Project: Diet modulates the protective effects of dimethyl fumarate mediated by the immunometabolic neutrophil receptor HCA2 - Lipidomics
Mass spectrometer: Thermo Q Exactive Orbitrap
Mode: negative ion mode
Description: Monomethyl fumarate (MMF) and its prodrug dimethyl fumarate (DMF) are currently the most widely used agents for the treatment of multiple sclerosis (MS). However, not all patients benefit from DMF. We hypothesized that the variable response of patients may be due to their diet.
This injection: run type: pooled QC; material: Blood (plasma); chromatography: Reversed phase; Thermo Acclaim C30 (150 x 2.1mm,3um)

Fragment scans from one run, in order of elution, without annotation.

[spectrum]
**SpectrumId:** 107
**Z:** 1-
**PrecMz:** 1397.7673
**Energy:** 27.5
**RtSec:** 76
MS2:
(144.308,80) (152.513,77) (176.508,78) (194.547,85) (289.211,98)
(290.783,100) (426.873,92)

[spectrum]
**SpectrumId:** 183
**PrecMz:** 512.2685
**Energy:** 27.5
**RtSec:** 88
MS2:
(56.992,6) (82.037,9) (91.974,17) (357.841,8) (512.269,100)

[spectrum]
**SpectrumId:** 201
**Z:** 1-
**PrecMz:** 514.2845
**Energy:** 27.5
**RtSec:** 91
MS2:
(91.972,1) (91.977,1) (137.000,1) (312.662,1) (317.921,1)
(349.236,1) (499.880,1) (514.285,100)

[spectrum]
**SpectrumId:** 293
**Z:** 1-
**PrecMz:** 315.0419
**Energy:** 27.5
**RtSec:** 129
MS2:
(50.947,1) (50.952,1) (91.974,1) (122.936,1) (199.031,1)
(227.064,1) (271.051,12) (289.063,5) (315.042,100)

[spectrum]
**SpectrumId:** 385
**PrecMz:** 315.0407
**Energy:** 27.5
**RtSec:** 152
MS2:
(200.182,3) (271.052,11) (289.063,4) (315.042,100)

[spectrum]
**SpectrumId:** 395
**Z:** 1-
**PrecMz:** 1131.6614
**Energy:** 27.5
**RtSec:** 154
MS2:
(91.977,5) (224.070,10) (242.081,6) (279.234,12) (303.233,100)
(327.232,6) (501.669,5) (528.310,86) (625.572,6) (949.633,6)

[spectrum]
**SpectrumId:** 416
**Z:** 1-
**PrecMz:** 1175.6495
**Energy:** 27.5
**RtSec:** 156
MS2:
(89.879,6) (91.975,46) (112.987,100) (175.228,8) (256.159,8)
(292.699,7) (504.307,10) (575.232,8) (1153.861,9)

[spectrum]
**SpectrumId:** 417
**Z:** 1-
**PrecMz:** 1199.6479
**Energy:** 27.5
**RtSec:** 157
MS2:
(91.974,100) (91.980,25) (112.987,66) (166.969,32) (310.670,33)
(460.678,29)

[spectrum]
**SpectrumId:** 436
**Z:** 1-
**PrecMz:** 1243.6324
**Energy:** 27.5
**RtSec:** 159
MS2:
(86.898,15) (91.972,40) (91.978,62) (112.987,100) (318.961,18)
(646.122,20) (1069.006,20)

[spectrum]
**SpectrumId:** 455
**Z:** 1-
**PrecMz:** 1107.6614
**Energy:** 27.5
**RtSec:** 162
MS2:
(91.976,47) (145.169,8) (173.830,8) (224.069,21) (279.233,83)
(303.233,100) (378.362,9) (504.310,77) (528.309,66) (704.915,10)
(723.342,8) (903.132,9) (967.744,10) (1036.163,9)

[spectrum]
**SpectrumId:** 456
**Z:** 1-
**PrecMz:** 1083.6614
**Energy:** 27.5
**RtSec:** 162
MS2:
(224.070,9) (279.233,100) (504.310,89)

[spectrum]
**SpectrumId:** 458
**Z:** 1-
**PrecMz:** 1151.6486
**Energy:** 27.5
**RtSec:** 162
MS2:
(91.976,36) (112.987,100) (148.912,6) (198.130,5) (279.233,23)
(482.407,6) (504.312,18)

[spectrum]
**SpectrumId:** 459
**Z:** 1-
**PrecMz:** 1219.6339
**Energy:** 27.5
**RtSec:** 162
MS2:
(91.973,45) (91.980,13) (100.090,6) (112.987,100) (588.776,7)

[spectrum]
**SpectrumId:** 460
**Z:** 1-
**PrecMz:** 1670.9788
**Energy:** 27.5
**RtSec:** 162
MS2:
(241.538,49) (279.233,57) (438.222,53) (504.310,100) (505.734,52)
(997.098,62)

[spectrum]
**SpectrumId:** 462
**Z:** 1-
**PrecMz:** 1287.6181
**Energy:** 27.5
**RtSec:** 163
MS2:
(91.973,16) (91.978,30) (112.987,100) (145.811,13) (161.807,14)
(329.244,18) (692.604,17) (723.434,17)

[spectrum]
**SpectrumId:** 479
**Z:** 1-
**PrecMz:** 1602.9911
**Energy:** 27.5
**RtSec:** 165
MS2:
(114.762,25) (169.173,29) (279.234,43) (282.866,40) (301.567,32)
(371.170,35) (434.193,36) (504.308,100) (507.505,51) (550.615,41)
(598.646,51) (861.796,41) (1062.495,49) (1538.431,49)

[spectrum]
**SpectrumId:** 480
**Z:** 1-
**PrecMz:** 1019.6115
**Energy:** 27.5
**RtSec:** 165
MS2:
(91.974,100) (92.873,43) (185.860,43) (240.206,46) (297.191,52)
(303.233,97) (407.409,51) (443.986,42) (552.900,56) (639.043,45)
(673.933,49) (927.674,54) (964.232,57)

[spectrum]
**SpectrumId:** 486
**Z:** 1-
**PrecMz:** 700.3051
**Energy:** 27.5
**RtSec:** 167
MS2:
(91.975,100) (112.987,34) (173.975,30) (407.672,27) (429.988,29)

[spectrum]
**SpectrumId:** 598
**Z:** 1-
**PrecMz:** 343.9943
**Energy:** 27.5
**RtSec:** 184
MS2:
(91.976,30) (104.930,16) (182.013,16) (182.029,16) (212.054,16)
(256.016,66) (300.006,100) (343.996,65)

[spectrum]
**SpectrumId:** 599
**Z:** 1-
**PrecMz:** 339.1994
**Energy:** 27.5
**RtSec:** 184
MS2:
(67.977,3) (81.076,3) (91.976,6) (339.200,100)

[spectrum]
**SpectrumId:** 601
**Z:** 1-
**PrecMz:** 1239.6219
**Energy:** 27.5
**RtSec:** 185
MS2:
(91.973,67) (111.054,12) (112.987,100) (130.167,13) (147.028,13)
(180.975,14) (202.035,13) (242.055,13) (521.175,14) (656.258,14)
(859.803,21) (994.243,14) (1191.605,14)

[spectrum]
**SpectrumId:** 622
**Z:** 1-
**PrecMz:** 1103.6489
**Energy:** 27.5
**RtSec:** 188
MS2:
(91.976,9) (112.987,100) (255.233,12) (480.310,14)

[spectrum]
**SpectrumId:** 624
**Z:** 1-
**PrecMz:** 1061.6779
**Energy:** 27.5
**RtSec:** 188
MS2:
(91.975,27) (224.071,5) (253.948,4) (255.233,44) (281.249,100)
(315.184,4) (316.291,4) (368.324,4) (480.311,48) (506.326,38)
(660.962,6)

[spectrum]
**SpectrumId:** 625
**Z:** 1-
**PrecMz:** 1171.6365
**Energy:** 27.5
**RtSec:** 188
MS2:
(91.972,27) (91.979,19) (96.076,6) (112.987,100) (180.974,6)
(351.219,5) (361.886,7) (516.719,6) (612.750,6)

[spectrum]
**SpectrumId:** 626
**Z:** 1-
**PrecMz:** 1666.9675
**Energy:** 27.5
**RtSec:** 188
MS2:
(118.223,53) (138.312,49) (223.684,73) (272.988,78) (287.928,79)
(454.161,100)

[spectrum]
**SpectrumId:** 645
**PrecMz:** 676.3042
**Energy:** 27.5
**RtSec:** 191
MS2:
(83.944,46) (91.978,100) (112.987,45) (139.866,44) (140.088,45)
(154.108,50)

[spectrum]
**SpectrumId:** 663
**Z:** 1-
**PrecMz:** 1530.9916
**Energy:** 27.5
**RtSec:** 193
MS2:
(129.025,28) (147.925,26) (152.488,26) (255.234,100) (330.164,31)
(480.312,91) (598.709,31) (1302.233,35)

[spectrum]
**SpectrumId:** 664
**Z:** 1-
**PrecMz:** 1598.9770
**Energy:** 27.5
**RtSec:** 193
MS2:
(112.987,84) (136.331,37) (150.478,48) (197.216,60) (236.993,57)
(265.340,68) (303.852,64) (304.783,64) (674.445,82) (1306.881,95)
(1530.361,100)

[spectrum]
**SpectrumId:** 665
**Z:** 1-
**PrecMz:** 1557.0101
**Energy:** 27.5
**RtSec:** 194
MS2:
(128.054,20) (157.611,20) (174.400,21) (255.234,69) (281.250,35)
(341.947,28) (455.216,32) (455.275,39) (480.310,100) (481.310,41)
(506.328,37) (507.325,40) (663.734,31) (1193.845,41)

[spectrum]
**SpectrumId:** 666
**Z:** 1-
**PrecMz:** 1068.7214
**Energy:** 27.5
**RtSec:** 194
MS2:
(91.976,20) (136.817,15) (239.110,17) (255.235,94) (288.293,85)
(346.039,17) (480.312,73) (513.367,100) (529.368,22) (927.020,24)
(984.791,20)

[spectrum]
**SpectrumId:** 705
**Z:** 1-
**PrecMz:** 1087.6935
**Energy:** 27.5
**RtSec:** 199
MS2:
(91.976,8) (224.070,8) (281.249,100) (506.325,98)

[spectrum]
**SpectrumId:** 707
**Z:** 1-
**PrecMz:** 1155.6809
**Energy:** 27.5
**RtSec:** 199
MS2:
(91.973,29) (111.922,6) (112.987,100) (213.085,7) (232.756,6)
(281.249,18) (506.324,12)

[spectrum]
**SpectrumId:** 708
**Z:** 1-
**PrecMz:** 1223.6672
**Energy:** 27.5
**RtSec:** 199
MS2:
(91.974,12) (112.987,100) (244.151,7) (735.050,8) (736.947,9)
(779.469,10) (834.005,9) (950.393,9) (1090.410,9)

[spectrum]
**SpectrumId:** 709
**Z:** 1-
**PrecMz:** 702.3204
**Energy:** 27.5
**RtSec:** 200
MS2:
(56.049,40) (67.019,40) (91.975,100) (112.987,89) (331.124,46)
(371.981,47) (462.797,47) (570.565,46) (638.339,48) (691.209,55)

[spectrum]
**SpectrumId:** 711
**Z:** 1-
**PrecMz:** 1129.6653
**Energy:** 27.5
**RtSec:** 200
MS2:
(91.975,73) (112.987,100) (772.870,27) (932.144,27)

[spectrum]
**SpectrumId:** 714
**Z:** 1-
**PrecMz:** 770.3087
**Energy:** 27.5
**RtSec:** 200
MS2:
(75.909,22) (85.004,26) (91.977,100) (112.987,45) (173.934,26)
(542.854,29) (585.455,33) (597.699,27)

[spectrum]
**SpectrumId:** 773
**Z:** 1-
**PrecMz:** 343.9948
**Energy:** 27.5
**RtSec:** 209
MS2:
(54.909,9) (56.892,11) (62.904,9) (86.072,10) (91.972,14)
(91.977,26) (92.892,11) (103.922,32) (227.984,18) (245.995,16)
(256.015,64) (274.025,15) (300.004,100) (343.995,73)

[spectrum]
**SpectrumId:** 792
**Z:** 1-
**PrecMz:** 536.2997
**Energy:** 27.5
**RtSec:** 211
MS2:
(79.089,9) (91.972,10) (91.977,26) (281.249,100) (348.862,12)
(395.420,13) (536.301,17)

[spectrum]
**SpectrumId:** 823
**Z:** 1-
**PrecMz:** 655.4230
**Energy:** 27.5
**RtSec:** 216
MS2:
(54.972,37) (59.014,30) (80.940,36) (91.974,90) (277.182,100)
(278.055,40) (347.223,57) (372.886,42) (437.257,93) (655.431,70)

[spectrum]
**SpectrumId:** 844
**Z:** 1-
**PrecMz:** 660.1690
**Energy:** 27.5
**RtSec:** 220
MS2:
(70.094,9) (81.011,10) (91.973,19) (356.215,12) (511.158,21)
(526.178,22) (570.173,43) (602.164,100)

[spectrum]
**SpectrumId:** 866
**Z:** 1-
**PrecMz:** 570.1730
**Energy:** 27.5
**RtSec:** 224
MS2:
(50.973,25) (78.036,27) (83.948,28) (91.972,31) (91.977,77)
(276.164,35) (316.330,44) (511.160,100) (526.182,42)

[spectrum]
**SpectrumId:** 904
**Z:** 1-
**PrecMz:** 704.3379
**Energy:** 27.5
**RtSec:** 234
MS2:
(91.050,34) (112.987,100) (113.145,39) (114.895,33) (233.951,42)
(370.298,44) (385.111,40) (677.999,45)

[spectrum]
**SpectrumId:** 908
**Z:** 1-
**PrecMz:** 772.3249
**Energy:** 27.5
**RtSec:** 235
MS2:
(91.972,58) (91.978,99) (112.987,100) (115.920,29) (153.898,29)
(346.810,31) (527.503,35) (625.619,33) (690.103,34)

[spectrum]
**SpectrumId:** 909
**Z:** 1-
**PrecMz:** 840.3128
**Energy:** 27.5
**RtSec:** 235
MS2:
(91.972,25) (91.977,61) (111.942,23) (112.987,100) (310.795,33)
(514.432,31)

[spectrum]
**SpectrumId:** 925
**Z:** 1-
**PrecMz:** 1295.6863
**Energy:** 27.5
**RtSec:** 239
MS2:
(91.976,34) (112.987,100) (180.974,10) (215.772,5) (508.340,6)
(718.241,6) (1034.870,6)

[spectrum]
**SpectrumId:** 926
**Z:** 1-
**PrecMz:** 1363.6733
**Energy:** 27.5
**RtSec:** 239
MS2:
(112.987,100) (125.079,12) (170.793,10) (174.987,9) (179.887,8)
(180.976,18) (248.961,23) (407.456,10) (433.683,11) (438.795,10)
(785.516,13)

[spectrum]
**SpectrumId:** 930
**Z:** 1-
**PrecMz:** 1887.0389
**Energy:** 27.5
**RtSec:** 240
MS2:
(131.973,27) (154.397,30) (180.973,62) (212.235,41) (248.961,100)
(311.253,46) (674.036,60) (743.106,57) (1014.349,64) (1681.525,60)

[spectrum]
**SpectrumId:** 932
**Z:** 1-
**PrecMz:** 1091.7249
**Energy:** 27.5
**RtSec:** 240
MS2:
(224.070,7) (283.265,92) (508.341,100)

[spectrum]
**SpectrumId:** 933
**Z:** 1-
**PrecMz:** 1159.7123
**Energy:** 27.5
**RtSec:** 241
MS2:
(91.976,13) (112.987,100) (283.264,18) (508.342,17)

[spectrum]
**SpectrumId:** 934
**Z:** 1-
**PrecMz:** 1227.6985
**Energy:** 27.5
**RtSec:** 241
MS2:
(91.977,20) (112.987,100) (180.975,5) (283.266,4) (508.344,7)

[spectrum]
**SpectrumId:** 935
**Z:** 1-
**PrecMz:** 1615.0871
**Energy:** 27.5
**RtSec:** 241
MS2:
(224.070,6) (283.265,61) (283.294,5) (284.268,17) (498.815,4)
(508.341,100) (509.345,36) (609.821,4) (875.664,5)

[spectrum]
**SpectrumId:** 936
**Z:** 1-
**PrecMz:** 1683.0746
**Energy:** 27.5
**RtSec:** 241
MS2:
(283.264,71) (297.187,19) (508.347,100) (535.154,22) (537.224,21)

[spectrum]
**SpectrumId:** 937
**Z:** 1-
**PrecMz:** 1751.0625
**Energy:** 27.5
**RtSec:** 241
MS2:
(124.000,17) (164.238,20) (180.974,25) (181.032,22) (185.300,25)
(224.066,29) (498.888,33) (508.342,100) (883.811,39) (1091.253,39)
(1238.194,40) (1296.275,39)

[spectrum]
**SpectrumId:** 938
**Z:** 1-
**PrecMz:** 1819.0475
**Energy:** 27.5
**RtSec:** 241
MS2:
(126.435,45) (153.571,46) (204.335,60) (204.396,69) (255.771,67)
(308.543,75) (403.534,72) (965.476,96) (1108.551,98) (1138.927,100)

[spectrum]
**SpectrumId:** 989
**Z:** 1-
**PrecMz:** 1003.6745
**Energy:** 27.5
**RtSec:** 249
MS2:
(91.972,49) (91.978,54) (196.829,25) (269.743,29) (283.264,100)
(480.311,36) (577.360,26)

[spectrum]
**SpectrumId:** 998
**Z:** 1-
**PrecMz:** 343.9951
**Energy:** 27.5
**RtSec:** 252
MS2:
(56.083,11) (103.921,15) (104.928,13) (129.827,12) (227.984,15)
(256.015,47) (289.302,12) (300.004,100) (343.996,61)

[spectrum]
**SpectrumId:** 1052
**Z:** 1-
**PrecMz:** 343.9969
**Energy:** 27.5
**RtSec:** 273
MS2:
(91.974,36) (103.921,22) (128.953,17) (224.974,22) (227.986,25)
(229.804,18) (256.015,66) (300.005,100) (325.906,19) (343.996,81)

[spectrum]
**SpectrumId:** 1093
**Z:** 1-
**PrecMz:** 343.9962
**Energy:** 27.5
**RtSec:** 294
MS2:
(52.059,12) (52.079,13) (91.975,43) (141.914,13) (250.953,14)
(256.016,44) (300.006,100) (311.191,14) (343.994,68)

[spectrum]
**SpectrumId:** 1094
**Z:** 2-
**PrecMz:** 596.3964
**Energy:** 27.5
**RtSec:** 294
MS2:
(85.251,6) (87.154,5) (91.971,7) (91.977,16) (122.440,5)
(122.449,5) (153.340,6) (162.739,6) (168.780,5) (224.071,7)
(227.320,6) (311.296,100) (536.373,73) (734.263,7)

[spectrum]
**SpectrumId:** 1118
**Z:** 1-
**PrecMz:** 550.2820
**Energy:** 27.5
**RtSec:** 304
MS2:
(91.975,8) (96.961,6) (465.305,100) (550.285,21)

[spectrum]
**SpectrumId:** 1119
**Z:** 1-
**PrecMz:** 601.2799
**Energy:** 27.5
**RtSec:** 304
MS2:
(91.972,7) (91.977,8) (358.728,4) (465.304,100) (468.400,4)

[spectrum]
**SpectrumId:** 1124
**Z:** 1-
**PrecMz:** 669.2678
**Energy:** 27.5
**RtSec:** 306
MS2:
(91.974,17) (197.099,5) (263.303,5) (298.337,5) (397.776,5)
(465.304,100) (492.774,6) (533.294,10) (632.372,5)

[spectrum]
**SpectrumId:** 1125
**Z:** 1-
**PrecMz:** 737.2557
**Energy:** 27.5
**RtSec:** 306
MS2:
(91.977,8) (106.987,4) (112.987,4) (219.959,5) (377.207,4)
(465.304,100) (533.292,20)

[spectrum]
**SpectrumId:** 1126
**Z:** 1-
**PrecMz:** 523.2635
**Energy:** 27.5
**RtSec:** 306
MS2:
(91.972,6) (91.978,11) (96.961,7) (128.884,4) (289.728,4)
(314.707,4) (326.962,4) (336.178,5) (465.305,100) (523.262,22)

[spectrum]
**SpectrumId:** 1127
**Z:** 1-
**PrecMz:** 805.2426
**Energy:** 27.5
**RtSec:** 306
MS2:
(64.011,10) (91.974,47) (165.911,13) (465.305,100) (533.293,37)

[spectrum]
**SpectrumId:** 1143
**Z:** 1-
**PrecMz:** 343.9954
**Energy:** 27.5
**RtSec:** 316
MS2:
(91.974,22) (103.921,31) (158.963,16) (192.111,19) (225.036,16)
(227.985,22) (256.015,49) (300.005,100) (343.995,66)

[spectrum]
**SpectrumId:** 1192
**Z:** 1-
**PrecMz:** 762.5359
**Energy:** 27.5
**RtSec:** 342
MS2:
(91.972,14) (91.977,18) (126.024,11) (164.894,13) (359.282,12)
(412.216,12) (457.151,14) (554.533,13) (569.646,12) (762.540,100)

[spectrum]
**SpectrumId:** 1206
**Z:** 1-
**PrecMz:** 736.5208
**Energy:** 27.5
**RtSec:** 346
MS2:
(81.834,1) (81.840,5) (91.978,1) (736.520,100)

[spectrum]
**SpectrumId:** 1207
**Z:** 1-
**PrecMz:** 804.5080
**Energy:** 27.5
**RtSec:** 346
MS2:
(91.976,10) (736.521,100) (736.654,5)

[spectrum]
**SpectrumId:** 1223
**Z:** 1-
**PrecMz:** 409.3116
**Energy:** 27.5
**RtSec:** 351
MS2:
(84.111,2) (91.976,4) (123.943,2) (129.164,2) (219.763,2)
(222.178,2) (239.063,2) (409.311,100)

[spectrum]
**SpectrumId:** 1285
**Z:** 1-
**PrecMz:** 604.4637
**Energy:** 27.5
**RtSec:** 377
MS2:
(52.046,4) (91.972,5) (91.977,6) (163.102,5) (350.237,10)
(604.462,100)

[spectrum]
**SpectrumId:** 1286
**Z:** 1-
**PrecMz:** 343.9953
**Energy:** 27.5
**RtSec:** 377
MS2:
(61.075,19) (67.000,21) (75.002,22) (91.973,25) (91.978,38)
(176.162,26) (256.017,77) (300.006,100) (342.385,24) (343.995,50)

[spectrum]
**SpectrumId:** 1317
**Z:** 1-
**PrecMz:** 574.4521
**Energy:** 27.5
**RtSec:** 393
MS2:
(80.064,1) (86.052,1) (91.978,2) (149.169,1) (280.253,1)
(361.358,1) (543.252,1) (574.452,100)

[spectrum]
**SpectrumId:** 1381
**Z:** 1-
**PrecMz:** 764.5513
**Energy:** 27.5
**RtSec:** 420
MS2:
(84.954,6) (91.975,8) (104.073,2) (165.821,1) (277.217,3)
(279.234,5) (764.552,100)

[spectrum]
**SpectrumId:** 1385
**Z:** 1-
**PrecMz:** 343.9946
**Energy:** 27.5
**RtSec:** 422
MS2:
(60.044,23) (91.975,48) (93.122,27) (167.967,34) (256.015,37)
(264.046,27) (300.005,100) (343.995,52)

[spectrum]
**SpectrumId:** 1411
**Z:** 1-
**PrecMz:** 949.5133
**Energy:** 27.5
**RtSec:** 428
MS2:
(79.871,7) (91.972,22) (91.978,21) (93.875,9) (112.987,100)
(207.896,8) (353.982,9) (627.525,10) (690.286,10) (785.414,9)
(816.937,10) (915.514,11)

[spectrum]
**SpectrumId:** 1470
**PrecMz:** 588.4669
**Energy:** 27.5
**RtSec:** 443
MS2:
(53.949,1) (74.053,1) (85.038,1) (91.972,4) (91.978,2)
(105.113,1) (588.468,100)

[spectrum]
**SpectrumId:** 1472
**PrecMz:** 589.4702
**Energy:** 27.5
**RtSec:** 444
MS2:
(66.033,4) (91.974,10) (230.227,4) (246.223,4) (423.374,4)
(465.397,4) (589.471,100)

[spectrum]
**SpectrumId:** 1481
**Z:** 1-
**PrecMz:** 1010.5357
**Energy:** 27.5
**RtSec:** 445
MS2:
(83.040,11) (91.973,34) (91.979,24) (112.987,100) (139.111,12)
(148.116,10) (367.322,13) (414.176,14) (740.140,12) (765.586,12)

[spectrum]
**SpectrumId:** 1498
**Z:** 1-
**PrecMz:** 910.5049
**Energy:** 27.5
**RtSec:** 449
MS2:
(91.978,46) (112.987,100) (231.850,13) (233.826,14) (469.285,13)
(539.949,14)

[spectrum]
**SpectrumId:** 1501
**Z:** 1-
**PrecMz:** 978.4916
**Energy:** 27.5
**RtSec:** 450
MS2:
(77.935,10) (81.922,10) (91.976,42) (112.987,100) (355.406,9)

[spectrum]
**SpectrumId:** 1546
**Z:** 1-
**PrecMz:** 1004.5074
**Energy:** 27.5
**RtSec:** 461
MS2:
(69.954,6) (91.973,24) (112.890,6) (112.987,100) (129.976,9)
(141.823,7) (366.854,7) (485.903,7) (576.637,8)

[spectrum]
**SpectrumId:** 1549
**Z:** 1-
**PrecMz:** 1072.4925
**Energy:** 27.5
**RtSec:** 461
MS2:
(91.972,24) (91.979,23) (112.987,100) (116.845,10) (129.977,8)
(180.974,14) (222.786,8) (914.331,9)

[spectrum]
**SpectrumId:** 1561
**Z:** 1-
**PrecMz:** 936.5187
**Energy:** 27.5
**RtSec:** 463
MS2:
(91.973,25) (112.987,100) (285.918,8) (735.786,8) (907.232,9)

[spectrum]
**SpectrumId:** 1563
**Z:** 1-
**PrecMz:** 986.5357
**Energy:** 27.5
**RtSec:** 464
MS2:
(91.972,8) (91.978,13) (112.987,100) (544.092,4) (824.043,5)
(901.103,4)

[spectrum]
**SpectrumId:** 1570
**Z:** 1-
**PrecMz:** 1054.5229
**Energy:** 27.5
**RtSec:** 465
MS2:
(89.967,4) (91.975,27) (112.987,100) (130.117,4) (180.974,10)
(251.105,4)

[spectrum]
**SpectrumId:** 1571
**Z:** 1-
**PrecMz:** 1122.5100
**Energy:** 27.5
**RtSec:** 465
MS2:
(91.975,25) (112.987,100) (180.887,6) (180.974,12) (248.961,11)
(335.235,6) (534.098,7)

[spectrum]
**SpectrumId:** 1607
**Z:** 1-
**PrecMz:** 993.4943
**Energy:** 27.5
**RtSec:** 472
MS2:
(91.973,17) (91.979,9) (152.997,10) (153.925,5) (223.001,9)
(241.013,33) (255.234,34) (297.038,7) (303.233,47) (391.225,15)
(536.221,6) (553.276,14) (571.291,8) (857.520,100)

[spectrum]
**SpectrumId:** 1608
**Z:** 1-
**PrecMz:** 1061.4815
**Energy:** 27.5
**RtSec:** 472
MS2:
(91.978,14) (152.997,7) (241.012,19) (255.232,23) (262.993,10)
(303.233,20) (315.053,6) (315.769,6) (330.981,12) (391.226,10)
(398.968,7) (553.278,10) (601.277,6) (857.519,100)

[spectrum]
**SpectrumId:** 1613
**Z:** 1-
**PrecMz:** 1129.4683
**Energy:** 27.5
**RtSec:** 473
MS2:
(91.975,52) (241.012,20) (303.231,16) (330.982,22) (391.226,11)
(398.969,23) (857.518,100)

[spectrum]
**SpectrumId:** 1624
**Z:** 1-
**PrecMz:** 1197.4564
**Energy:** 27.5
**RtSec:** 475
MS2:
(91.977,42) (181.092,29) (203.014,29) (225.203,33) (282.280,31)
(329.033,37) (330.981,57) (364.994,39) (380.914,31) (398.967,49)
(408.738,31) (485.996,29) (857.516,100) (938.094,34)
